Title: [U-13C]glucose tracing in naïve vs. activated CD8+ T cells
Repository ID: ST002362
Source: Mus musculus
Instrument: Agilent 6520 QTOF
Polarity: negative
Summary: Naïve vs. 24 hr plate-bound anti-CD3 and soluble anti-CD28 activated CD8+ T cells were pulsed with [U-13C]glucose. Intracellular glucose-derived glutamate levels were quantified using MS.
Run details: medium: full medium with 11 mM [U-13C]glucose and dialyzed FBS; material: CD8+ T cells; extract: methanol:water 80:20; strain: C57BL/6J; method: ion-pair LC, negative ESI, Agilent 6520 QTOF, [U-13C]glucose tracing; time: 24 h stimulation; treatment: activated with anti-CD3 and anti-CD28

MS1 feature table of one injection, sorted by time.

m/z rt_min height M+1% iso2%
226.977 9.57 1.3e3 - -
752.101 9.57 1.3e3 - -
162.838 9.58 3.8e3 - -
238.859 9.66 1.7e3 - -
164.939 9.70 1.4e3 - -
116.928 9.70 1.2e3 - -
630.952 9.77 1.5e3 - -
238.861 9.77 1.2e3 - -
114.990 9.79 1.5e3 - -
164.940 9.82 1.4e3 - -
226.977 9.85 1.2e3 - -
529.953 9.86 1.8e3 - -
164.935 9.86 1.5e3 - -
345.008 9.88 2.0e3 - -
242.944 9.88 1.3e3 - -
512.002 9.91 1.2e3 - -
164.937 9.91 1.6e3 - -
967.004 9.98 1.3e3 - -
565.925 10.01 1.3e3 - -
69.069 10.03 1.4e3 - -
630.949 10.09 1.3e3 - -
530.959 10.10 1.4e3 - -
345.008 10.12 1.9e3 - -
242.942 10.15 1.3e3 - -
238.859 10.20 1.2e3 - -
69.068 10.26 1.4e3 - -
164.940 10.27 1.3e3 - -
164.944 10.33 1.4e3 - -
69.068 10.35 1.5e3 - -
164.938 10.37 1.3e3 - -
164.938 10.42 1.4e3 - -
69.069 10.44 1.4e3 - -
164.935 10.48 1.6e3 - -
69.069 10.49 1.4e3 - -
230.955 10.54 1.7e3 - -
206.972 10.54 1.6e3 - -
154.974 10.54 1.3e3 - -
69.069 10.58 1.4e3 - -
164.941 10.62 1.4e3 - -
164.939 10.68 1.3e3 - -
531.957 10.69 1.2e3 - -
164.939 10.72 1.6e3 - -
240.909 10.74 1.5e3 - -
530.962 10.76 1.2e3 - -
242.943 10.77 1.9e3 - -
164.943 10.80 1.5e3 - -
531.958 10.80 1.3e3 - -
304.915 10.83 1.2e3 - -
164.940 10.85 1.5e3 - -
69.069 10.89 1.2e3 - -
164.944 10.93 1.4e3 - -
581.930 10.96 1.3e3 - -
